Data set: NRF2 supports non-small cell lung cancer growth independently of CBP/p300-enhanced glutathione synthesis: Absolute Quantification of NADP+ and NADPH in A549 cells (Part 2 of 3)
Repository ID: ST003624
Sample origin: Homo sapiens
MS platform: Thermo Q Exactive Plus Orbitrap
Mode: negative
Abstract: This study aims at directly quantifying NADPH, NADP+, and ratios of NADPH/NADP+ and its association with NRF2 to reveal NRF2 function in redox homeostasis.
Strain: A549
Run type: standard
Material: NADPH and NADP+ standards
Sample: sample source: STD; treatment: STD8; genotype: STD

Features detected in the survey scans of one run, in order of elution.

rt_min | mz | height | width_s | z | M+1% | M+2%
3.21 | 139.040 | 3.2e4 | 12 | - | - | -
3.22 | 185.046 | 6.7e4 | 10 | - | - | -
3.22 | 197.082 | 3.2e4 | 15 | - | - | -
3.23 | 71.014 | 1.0e6 | 5 | 1 | 4 | -
3.23 | 172.096 | 6.3e4 | 6 | - | - | -
3.23 | 172.082 | 6.2e4 | 5 | - | - | -
3.23 | 118.942 | 6.1e4 | 8 | - | - | -
3.23 | 358.935 | 3.2e4 | 9 | - | - | -
3.23 | 141.030 | 3.1e4 | 4 | - | - | -
3.23 | 141.034 | 2.9e4 | 4 | - | - | -
3.24 | 130.023 | 1.5e5 | 11 | 1 | 14 | -
3.24 | 157.051 | 1.4e5 | 13 | - | - | -
3.24 | 145.014 | 1.1e5 | 10 | - | - | -
3.24 | 98.956 | 1.0e5 | 9 | - | - | -
3.24 | 79.958 | 5.5e4 | 9 | - | - | -
3.24 | 185.082 | 4.7e4 | 15 | - | - | -
3.24 | 183.030 | 3.5e4 | 13 | - | - | -
3.24 | 199.025 | 2.8e4 | 13 | - | - | -
3.24 | 309.171 | 9.7e4 | 12 | 1 | 21 | -
3.24 | 157.014 | 6.4e4 | 11 | - | - | -
3.24 | 200.946 | 5.8e4 | 8 | - | - | -
3.24 | 101.025 | 5.5e4 | 14 | - | - | -
3.24 | 235.061 | 3.2e4 | 15 | - | - | -
3.24 | 574.994 | 3.1e4 | 22 | - | - | -
3.25 | 65.015 | 2.2e5 | 5 | - | - | -
3.25 | 172.950 | 8.9e4 | 6 | - | - | -
3.25 | 172.966 | 7.6e4 | 3 | - | - | -
3.25 | 254.950 | 7.5e4 | 10 | - | - | -
3.25 | 172.081 | 6.6e4 | 8 | - | - | -
3.25 | 243.160 | 3.6e4 | 11 | - | - | -
3.25 | 149.061 | 3.2e4 | 21 | - | - | -
3.25 | 223.061 | 3.1e4 | 14 | - | - | -
3.25 | 172.969 | 2.7e4 | 2 | - | - | -
3.25 | 152.918 | 4.6e4 | 9 | - | - | -
3.25 | 255.088 | 3.7e4 | 8 | - | - | -
3.25 | 282.948 | 3.4e4 | 9 | - | - | -
3.26 | 229.145 | 4.0e4 | 5 | - | - | -
3.26 | 193.050 | 5.4e4 | 17 | - | - | -
3.26 | 95.953 | 2.9e4 | 9 | - | - | -
3.26 | 440.937 | 2.8e4 | 8 | - | - | -
3.27 | 126.997 | 3.3e4 | 27 | - | - | -
3.27 | 285.047 | 3.0e4 | 32 | - | - | -
3.27 | 172.965 | 7.1e4 | 7 | - | - | -
3.28 | 194.928 | 7.1e4 | 9 | - | - | -
3.28 | 141.001 | 3.0e4 | 7 | - | - | -
3.29 | 94.981 | 1.1e6 | 4 | - | - | -
3.29 | 276.931 | 1.2e5 | 14 | - | - | -
3.29 | 178.963 | 8.0e4 | 9 | - | - | -
3.29 | 60.020 | 4.5e4 | 2 | - | - | -
3.30 | 286.912 | 9.9e4 | 80 | - | - | -
3.30 | 172.096 | 6.5e4 | 2 | - | - | -
3.30 | 232.937 | 3.0e4 | 15 | - | - | -
3.30 | 249.040 | 2.7e4 | 21 | - | - | -
3.30 | 156.944 | 1.3e6 | 75 | - | - | -
3.30 | 175.043 | 1.0e6 | 3 | - | - | -
3.30 | 172.966 | 1.0e5 | 7 | - | - | -
3.32 | 165.020 | 6.1e5 | 3 | - | - | -
3.32 | 85.030 | 5.3e5 | 2 | - | - | -
3.32 | 73.030 | 4.8e5 | 3 | - | - | -
3.32 | 171.067 | 1.4e5 | 12 | - | - | -
3.32 | 221.046 | 5.3e4 | 16 | - | - | -
3.33 | 216.982 | 4.1e4 | 2 | - | - | -
3.34 | 156.057 | 8.5e5 | 1 | - | - | -
3.34 | 172.095 | 4.7e4 | 1 | - | - | -
3.35 | 172.951 | 8.0e4 | 6 | - | - | -
3.35 | 237.040 | 3.6e4 | 29 | - | - | -
3.35 | 141.000 | 3.4e4 | 6 | - | - | -
3.35 | 357.062 | 3.4e4 | 6 | - | - | -
3.35 | 172.096 | 5.4e4 | 8 | - | - | -
3.36 | 76.970 | 3.1e5 | 2 | - | - | -
3.36 | 80.975 | 2.8e4 | 9 | - | - | -
3.36 | 664.118 | 2.6e5 | 3 | 1 | 32 | -
3.36 | 686.100 | 5.2e4 | 3 | 1 | 25 | -
3.37 | 94.981 | 1.1e6 | 4 | - | - | -
3.37 | 175.043 | 1.0e6 | 5 | - | - | -
3.37 | 207.030 | 1.2e5 | 16 | - | - | -
3.37 | 135.046 | 7.8e4 | 25 | - | - | -
3.39 | 141.012 | 3.4e5 | 22 | - | - | -
3.39 | 193.014 | 8.8e4 | 18 | - | - | -
3.39 | 172.081 | 5.6e4 | 9 | - | - | -
3.39 | 216.984 | 4.6e4 | 19 | - | - | -
3.39 | 180.038 | 2.9e4 | 16 | - | - | -
3.40 | 76.970 | 3.2e5 | 2 | - | - | -
3.40 | 172.950 | 8.9e4 | 4 | - | - | -
3.41 | 94.981 | 1.1e6 | 10 | - | - | -
3.41 | 220.960 | 3.6e4 | 26 | - | - | -
3.42 | 172.965 | 7.3e4 | 3 | - | - | -
3.42 | 76.970 | 3.1e5 | 2 | - | - | -
3.42 | 141.004 | 3.9e4 | 4 | - | - | -
3.43 | 163.040 | 3.1e4 | 20 | - | - | -
3.44 | 172.966 | 8.1e4 | 4 | - | - | -
3.44 | 162.894 | 4.0e4 | 9 | - | - | -
3.45 | 73.030 | 4.8e5 | 8 | - | - | -
3.45 | 239.872 | 5.9e4 | 7 | - | - | -
3.45 | 351.041 | 5.7e4 | 3 | - | - | -
3.45 | 141.030 | 5.2e4 | 5 | - | - | -
3.45 | 60.020 | 4.5e4 | 2 | - | - | -
3.45 | 217.026 | 3.7e4 | 4 | - | - | -
3.45 | 141.012 | 3.3e5 | 9 | - | - | -
3.45 | 156.895 | 2.9e4 | 6 | - | - | -
3.46 | 235.025 | 3.8e4 | 19 | - | - | -
3.46 | 172.096 | 4.7e4 | 6 | - | - | -
3.46 | 202.030 | 3.0e4 | 4 | - | - | -
3.47 | 237.871 | 9.8e4 | 8 | - | - | -
3.47 | 172.950 | 8.4e4 | 5 | - | - | -
3.47 | 236.870 | 6.7e4 | 7 | - | - | -
3.47 | 242.873 | 5.1e4 | 8 | - | - | -
3.47 | 160.893 | 3.9e4 | 6 | - | - | -
3.48 | 156.944 | 1.3e6 | 4 | - | - | -
3.48 | 240.871 | 1.5e5 | 7 | - | - | -
3.48 | 234.872 | 8.6e4 | 7 | - | - | -
3.48 | 84.951 | 3.2e4 | 9 | - | - | -
3.49 | 238.870 | 1.0e5 | 9 | - | - | -
3.49 | 175.043 | 9.9e5 | 3 | - | - | -
3.50 | 121.030 | 6.1e5 | 13 | 1 | 9 | -
3.50 | 200.987 | 2.4e5 | 19 | - | - | -
3.50 | 156.057 | 6.9e5 | 4 | - | - | -
3.50 | 172.965 | 8.5e4 | 7 | - | - | -
3.50 | 216.986 | 5.7e4 | 41 | - | - | -
3.50 | 376.998 | 2.8e4 | 10 | - | - | -
3.51 | 78.959 | 4.8e5 | 2 | - | - | -
3.51 | 68.996 | 1.2e5 | 19 | - | - | -
3.51 | 179.035 | 2.8e5 | 15 | - | - | -
3.51 | 196.903 | 4.4e4 | 4 | - | - | -
3.51 | 299.014 | 3.3e4 | 7 | - | - | -
3.51 | 202.978 | 2.7e4 | 16 | - | - | -
3.52 | 76.970 | 3.3e5 | 4 | - | - | -
3.52 | 154.942 | 1.5e5 | 22 | - | - | -
3.52 | 172.950 | 1.1e5 | 15 | - | - | -
3.52 | 172.096 | 4.0e4 | 6 | - | - | -
3.52 | 237.004 | 2.5e4 | 25 | - | - | -
3.53 | 116.929 | 6.3e5 | 6 | - | - | -
3.53 | 96.970 | 5.7e5 | 3 | - | - | -
3.53 | 276.941 | 5.0e4 | 4 | - | - | -
3.53 | 209.046 | 4.2e4 | 42 | - | - | -
3.53 | 358.945 | 3.2e4 | 7 | - | - | -
3.54 | 178.973 | 8.7e4 | 7 | - | - | -
3.54 | 172.081 | 4.6e4 | 6 | - | - | -
3.54 | 216.972 | 2.8e4 | 7 | - | - | -
3.54 | 99.926 | 2.0e5 | 5 | - | - | -
3.54 | 174.947 | 6.0e4 | 8 | - | - | -
3.55 | 141.012 | 3.2e5 | 7 | - | - | -
3.55 | 126.997 | 2.6e4 | 4 | - | - | -
3.56 | 157.951 | 3.2e4 | 47 | - | - | -
3.57 | 175.043 | 9.2e5 | 3 | - | - | -
3.58 | 156.057 | 5.6e5 | 22 | - | - | -
3.58 | 211.025 | 3.2e4 | 17 | - | - | -
3.59 | 99.926 | 5.4e5 | 3 | - | - | -
3.59 | 61.021 | 7.0e4 | 2 | - | - | -
3.59 | 232.936 | 3.1e4 | 2 | - | - | -
3.59 | 217.026 | 3.0e4 | 4 | - | - | -
3.59 | 253.075 | 2.7e4 | 19 | - | - | -
3.60 | 143.021 | 3.1e5 | 7 | - | - | -
3.60 | 117.929 | 3.4e5 | 2 | - | - | -
3.60 | 141.012 | 3.0e5 | 7 | - | - | -
3.60 | 154.942 | 1.3e5 | 2 | - | - | -
3.61 | 156.944 | 1.3e6 | 19 | - | - | -
3.61 | 99.926 | 1.0e6 | 1 | - | - | -
3.61 | 132.982 | 4.8e5 | 24 | - | - | -
3.61 | 141.028 | 4.3e4 | 6 | - | - | -
3.61 | 217.023 | 4.2e4 | 13 | - | - | -
3.61 | 154.942 | 1.5e5 | 12 | - | - | -
3.61 | 278.930 | 6.7e4 | 109 | - | - | -
3.61 | 720.949 | 2.8e4 | 23 | - | - | -
3.62 | 114.934 | 2.5e5 | 3 | - | - | -
3.62 | 76.970 | 3.4e5 | 4 | - | - | -
3.62 | 194.896 | 6.2e4 | 3 | - | - | -
3.62 | 327.063 | 3.7e4 | 4 | - | - | -
3.62 | 562.960 | 2.8e4 | 8 | - | - | -
3.63 | 141.012 | 2.9e5 | 6 | - | - | -
3.63 | 100.926 | 1.9e5 | 2 | - | - | -
3.63 | 172.968 | 3.0e4 | 4 | - | - | -
3.64 | 60.020 | 4.6e4 | 6 | - | - | -
3.65 | 118.927 | 2.1e5 | 3 | - | - | -
3.65 | 216.983 | 4.4e4 | 4 | - | - | -
3.65 | 173.962 | 4.3e4 | 11 | - | - | -
3.65 | 348.866 | 3.6e4 | 6 | - | - | -
3.66 | 176.895 | 1.5e6 | 3 | - | - | -
3.66 | 332.850 | 4.0e4 | 7 | - | - | -
3.66 | 132.982 | 5.0e5 | 8 | 1 | 3 | -
3.66 | 193.911 | 4.3e4 | 7 | - | - | -
3.67 | 192.912 | 7.3e5 | 8 | - | - | -
3.67 | 114.934 | 4.3e5 | 6 | - | - | -
3.67 | 100.926 | 3.2e5 | 4 | - | - | -
3.67 | 174.901 | 1.0e5 | 7 | - | - | -
3.67 | 197.903 | 7.5e4 | 6 | - | - | -
3.67 | 197.910 | 3.1e4 | 7 | - | - | -
3.67 | 126.997 | 2.6e4 | 6 | - | - | -
3.67 | 117.929 | 9.2e5 | 4 | 1 | 8 | -
3.67 | 273.883 | 7.1e5 | 8 | - | - | -
3.67 | 141.012 | 3.0e5 | 6 | - | - | -
3.67 | 270.889 | 2.0e5 | 7 | - | - | -
3.67 | 290.894 | 8.3e4 | 8 | 1 | 25 | -
3.67 | 310.990 | 5.0e4 | 7 | - | - | -
3.67 | 151.040 | 3.0e4 | 40 | - | - | -
3.68 | 177.895 | 2.5e5 | 7 | - | - | -
3.68 | 178.903 | 7.7e4 | 7 | - | - | -
3.68 | 275.880 | 6.0e4 | 7 | - | - | -
3.68 | 137.025 | 4.8e4 | 13 | - | - | -
3.68 | 524.983 | 2.9e4 | 28 | - | - | -
3.69 | 94.981 | 1.1e6 | 11 | - | - | -
3.69 | 177.903 | 5.0e5 | 7 | - | - | -
3.69 | 143.021 | 3.3e5 | 13 | - | - | -
3.69 | 118.927 | 2.4e5 | 5 | - | - | -
3.69 | 159.893 | 1.9e5 | 7 | - | - | -
3.69 | 158.939 | 1.7e5 | 7 | - | - | -
3.69 | 97.932 | 1.5e5 | 6 | - | - | -
3.69 | 93.035 | 1.3e5 | 18 | - | - | -
3.69 | 101.925 | 7.9e4 | 7 | - | - | -
3.69 | 368.871 | 5.4e4 | 7 | - | - | -
3.69 | 175.909 | 4.0e4 | 7 | - | - | -
3.69 | 274.888 | 5.0e4 | 6 | - | - | -
3.70 | 196.904 | 6.8e5 | 7 | - | - | -
3.70 | 350.861 | 5.6e5 | 7 | 1 | 25 | 17
3.70 | 274.881 | 3.4e5 | 8 | - | - | -
3.70 | 76.970 | 3.2e5 | 4 | - | - | -
3.70 | 178.893 | 5.9e4 | 8 | - | - | -
3.70 | 116.933 | 4.9e4 | 3 | - | - | -
3.70 | 181.014 | 4.0e5 | 25 | 1 | 11 | -
3.70 | 428.838 | 6.8e4 | 8 | 1 | 39 | 84
3.70 | 134.895 | 6.0e4 | 7 | - | - | -
3.70 | 216.983 | 5.6e4 | 3 | - | - | -
3.70 | 217.027 | 2.7e4 | 10 | - | - | -
3.71 | 196.910 | 1.7e5 | 8 | - | - | -
3.71 | 107.051 | 4.8e4 | 17 | - | - | -
3.71 | 159.939 | 2.9e4 | 6 | - | - | -
3.73 | 141.012 | 2.9e5 | 8 | - | - | -
3.73 | 216.973 | 2.6e4 | 11 | - | - | -
3.74 | 76.970 | 3.2e5 | 3 | - | - | -
3.75 | 94.981 | 1.2e6 | 8 | - | - | -
3.75 | 96.978 | 2.9e4 | 7 | - | - | -
3.75 | 172.096 | 2.8e4 | 2 | - | - | -
3.76 | 154.956 | 8.8e4 | 7 | - | - | -
3.76 | 172.952 | 8.4e4 | 4 | - | - | -
3.78 | 132.982 | 4.4e5 | 2 | - | - | -
3.78 | 195.030 | 1.4e5 | 19 | - | - | -
3.78 | 172.081 | 2.9e4 | 12 | - | - | -
3.79 | 172.951 | 9.5e4 | 10 | - | - | -
3.79 | 216.983 | 4.8e4 | 17 | - | - | -
3.80 | 312.899 | 8.4e4 | 140 | - | - | -
3.80 | 76.970 | 3.5e5 | 3 | - | - | -
3.80 | 172.966 | 8.5e4 | 20 | - | - | -
3.80 | 232.937 | 2.9e4 | 17 | - | - | -
3.81 | 175.043 | 9.5e5 | 15 | - | - | -
3.81 | 172.951 | 1.0e5 | 6 | - | - | -
3.81 | 140.999 | 2.6e4 | 6 | - | - | -
3.81 | 156.944 | 1.3e6 | 3 | - | - | -
3.81 | 132.982 | 4.7e5 | 16 | - | - | -
3.82 | 311.956 | 3.0e4 | 28 | - | - | -
3.83 | 216.980 | 3.4e4 | 2 | - | - | -
3.84 | 141.012 | 2.9e5 | 10 | - | - | -
3.87 | 175.043 | 9.1e5 | 3 | - | - | -
3.87 | 99.007 | 1.9e5 | 3 | - | - | -
3.87 | 217.026 | 2.9e4 | 6 | - | - | -
3.88 | 76.970 | 3.1e5 | 5 | - | - | -
3.88 | 172.965 | 8.4e4 | 8 | - | - | -
3.88 | 370.923 | 7.6e4 | 204 | - | - | -
3.91 | 76.970 | 3.4e5 | 1 | - | - | -
3.92 | 172.951 | 1.1e5 | 10 | - | - | -
3.92 | 235.922 | 5.7e4 | 116 | - | - | -
3.92 | 540.002 | 2.6e4 | 7 | - | - | -
3.93 | 94.981 | 1.1e6 | 5 | - | - | -
3.94 | 61.988 | 1.2e6 | 6 | - | - | -
3.94 | 217.072 | 2.7e4 | 5 | - | - | -
3.94 | 191.020 | 1.7e5 | 5 | - | - | -
3.95 | 156.944 | 1.3e6 | 6 | - | - | -
3.95 | 175.043 | 9.5e5 | 7 | - | - | -
3.95 | 141.012 | 3.0e5 | 10 | - | - | -
3.95 | 172.951 | 1.2e5 | 11 | - | - | -
3.95 | 311.902 | 1.1e5 | 238 | - | - | -
3.95 | 172.081 | 2.8e4 | 13 | - | - | -
3.96 | 89.025 | 1.6e5 | 60 | - | - | -
3.96 | 141.028 | 4.4e4 | 4 | - | - | -
3.97 | 94.981 | 1.2e6 | 2 | - | - | -
3.97 | 76.970 | 3.3e5 | 2 | - | - | -
3.97 | 141.012 | 2.5e5 | 4 | - | - | -
3.97 | 203.056 | 5.5e4 | 8 | - | - | -
3.97 | 562.960 | 2.6e4 | 4 | - | - | -
3.98 | 189.041 | 1.8e5 | 3 | 1 | 10 | -
4.01 | 73.030 | 4.3e5 | 4 | - | - | -
4.01 | 76.970 | 3.2e5 | 3 | - | - | -
4.02 | 216.979 | 2.7e4 | 6 | - | - | -
4.02 | 141.012 | 2.8e5 | 7 | - | - | -
4.03 | 172.968 | 3.6e4 | 7 | - | - | -
4.03 | 156.944 | 1.3e6 | 5 | - | - | -
4.03 | 61.988 | 1.2e6 | 12 | - | - | -
4.03 | 172.951 | 1.0e5 | 10 | - | - | -
4.04 | 175.025 | 1.1e5 | 3 | - | - | -
4.04 | 337.898 | 6.8e4 | 107 | - | - | -
4.04 | 508.813 | 2.8e4 | 9 | - | - | -
4.05 | 94.981 | 1.2e6 | 7 | - | - | -
4.06 | 201.041 | 4.1e4 | 5 | - | - | -
4.06 | 299.014 | 3.7e4 | 8 | - | - | -
4.09 | 141.012 | 2.8e5 | 4 | - | - | -
4.09 | 372.865 | 4.7e4 | 39 | - | - | -
4.09 | 418.105 | 3.0e4 | 7 | - | - | -
4.09 | 215.914 | 3.0e4 | 9 | - | - | -
4.10 | 141.026 | 9.2e4 | 5 | - | - | -
4.10 | 742.070 | 7.2e4 | 3 | - | - | -
4.10 | 187.025 | 5.2e4 | 3 | - | - | -
4.11 | 73.030 | 4.2e5 | 9 | - | - | -
4.12 | 132.982 | 3.9e5 | 6 | - | - | -
4.12 | 76.970 | 3.5e5 | 2 | - | - | -
4.13 | 141.012 | 2.9e5 | 6 | - | - | -
4.13 | 172.950 | 8.9e4 | 4 | - | - | -
4.13 | 156.944 | 1.4e6 | 3 | - | - | -
4.13 | 294.888 | 1.3e5 | 261 | - | - | -
4.13 | 141.030 | 4.2e4 | 8 | - | - | -
4.13 | 217.027 | 2.8e4 | 5 | - | - | -
4.14 | 94.981 | 1.2e6 | 3 | - | - | -
4.14 | 99.007 | 2.1e5 | 3 | - | - | -
4.14 | 293.891 | 1.9e5 | 311 | - | - | -
4.14 | 258.921 | 1.8e5 | 164 | - | - | -
4.14 | 232.937 | 3.2e4 | 14 | - | - | -
4.14 | 172.952 | 7.6e4 | 2 | - | - | -
4.15 | 141.012 | 2.6e5 | 6 | - | - | -
4.17 | 94.981 | 1.1e6 | 2 | - | - | -
4.17 | 232.937 | 3.1e4 | 2 | - | - | -
4.18 | 142.020 | 1.5e6 | 2 | - | - | -
4.18 | 414.876 | 3.8e4 | 23 | - | - | -
4.18 | 141.034 | 3.1e4 | 8 | - | - | -
4.19 | 155.002 | 4.0e5 | 13 | - | - | -
4.19 | 173.009 | 6.9e4 | 3 | - | - | -
4.21 | 156.944 | 1.2e6 | 2 | - | - | -
4.21 | 133.015 | 9.9e4 | 72 | - | - | -
4.21 | 172.966 | 8.7e4 | 21 | - | - | -
4.21 | 232.937 | 3.0e4 | 3 | - | - | -
4.22 | 141.012 | 3.2e5 | 4 | - | - | -
4.22 | 216.986 | 4.6e4 | 21 | - | - | -
4.22 | 154.941 | 1.5e5 | 6 | - | - | -
4.22 | 172.951 | 9.9e4 | 5 | - | - | -
4.22 | 216.979 | 3.1e4 | 11 | - | - | -
4.22 | 175.962 | 3.0e4 | 8 | - | - | -
4.22 | 232.967 | 3.0e4 | 314 | - | - | -
4.23 | 310.902 | 5.0e5 | 367 | - | - | -
4.23 | 336.899 | 2.7e5 | 231 | - | - | -
4.23 | 141.012 | 2.5e5 | 4 | - | - | -
4.23 | 275.935 | 3.7e4 | 47 | - | - | -
4.24 | 76.970 | 3.3e5 | 4 | - | - | -
4.25 | 370.869 | 2.8e5 | 167 | 1 | 26 | -
4.26 | 94.981 | 1.1e6 | 4 | - | - | -
4.26 | 396.866 | 5.4e4 | 81 | - | - | -
4.26 | 156.944 | 1.2e6 | 5 | - | - | -
4.27 | 99.007 | 2.2e5 | 8 | - | - | -
4.27 | 60.020 | 3.6e4 | 3 | - | - | -
4.29 | 142.020 | 1.5e6 | 2 | - | - | -
4.29 | 94.981 | 1.1e6 | 4 | - | - | -
4.29 | 175.043 | 9.2e5 | 9 | - | - | -
4.29 | 76.970 | 3.1e5 | 2 | - | - | -
4.30 | 173.961 | 3.9e4 | 11 | - | - | -
4.30 | 418.902 | 3.0e4 | 17 | - | - | -
4.31 | 141.012 | 2.7e5 | 7 | - | - | -
4.32 | 73.030 | 4.4e5 | 3 | - | - | -
4.32 | 76.970 | 3.2e5 | 3 | - | - | -
4.32 | 336.964 | 4.7e4 | 31 | - | - | -
4.32 | 172.968 | 3.4e4 | 2 | - | - | -
4.33 | 277.931 | 2.7e4 | 19 | - | - | -
4.33 | 73.030 | 3.7e5 | 2 | - | - | -
4.33 | 232.937 | 3.1e4 | 6 | - | - | -
4.34 | 166.975 | 3.3e4 | 3 | - | - | -
4.35 | 259.921 | 3.6e4 | 64 | - | - | -
4.35 | 143.021 | 2.9e5 | 4 | - | - | -
4.35 | 172.951 | 8.2e4 | 7 | - | - | -
4.35 | 257.925 | 5.2e4 | 100 | - | - | -
4.35 | 77.970 | 2.8e4 | 34 | - | - | -
4.36 | 292.892 | 9.2e5 | 392 | - | - | -
4.36 | 141.012 | 2.7e5 | 12 | - | - | -
4.37 | 116.929 | 2.7e5 | 43 | - | - | -
4.37 | 202.030 | 2.6e4 | 3 | - | - | -
4.38 | 94.981 | 1.1e6 | 5 | - | - | -
4.38 | 155.002 | 3.7e5 | 4 | - | - | -
4.38 | 132.982 | 3.4e5 | 3 | - | - | -
4.38 | 76.970 | 3.2e5 | 3 | - | - | -
4.38 | 60.020 | 4.0e4 | 1 | - | - | -
4.39 | 142.020 | 1.5e6 | 2 | - | - | -
4.39 | 141.030 | 3.4e4 | 2 | - | - | -
4.39 | 255.961 | 3.0e4 | 13 | - | - | -
4.39 | 141.032 | 3.4e4 | 4 | - | - | -
4.41 | 61.021 | 7.0e4 | 5 | - | - | -
4.42 | 141.033 | 2.6e4 | 11 | - | - | -
4.42 | 132.982 | 3.3e5 | 2 | - | - | -
4.42 | 294.942 | 7.5e4 | 103 | - | - | -
4.42 | 198.989 | 3.7e4 | 3 | - | - | -
4.42 | 299.013 | 2.9e4 | 14 | - | - | -
4.42 | 232.991 | 2.8e4 | 22 | - | - | -
4.43 | 310.036 | 1.0e5 | 13 | 1 | 23 | -
4.44 | 266.046 | 3.2e4 | 11 | - | - | -
4.45 | 94.981 | 1.2e6 | 2 | - | - | -
4.45 | 76.970 | 3.4e5 | 3 | - | - | -
4.45 | 143.021 | 3.2e5 | 9 | - | - | -
4.45 | 216.983 | 3.1e4 | 1 | - | - | -
4.46 | 156.944 | 1.2e6 | 4 | - | - | -
4.46 | 232.937 | 3.0e4 | 6 | - | - | -
4.46 | 335.902 | 7.5e4 | 120 | - | - | -
4.46 | 172.968 | 3.4e4 | 6 | - | - | -
4.47 | 172.951 | 8.5e4 | 6 | - | - | -
4.47 | 209.009 | 1.3e5 | 4 | - | - | -
4.47 | 401.078 | 1.1e5 | 18 | - | - | -
4.48 | 142.020 | 1.5e6 | 3 | - | - | -
4.49 | 61.988 | 9.9e5 | 1 | - | - | -
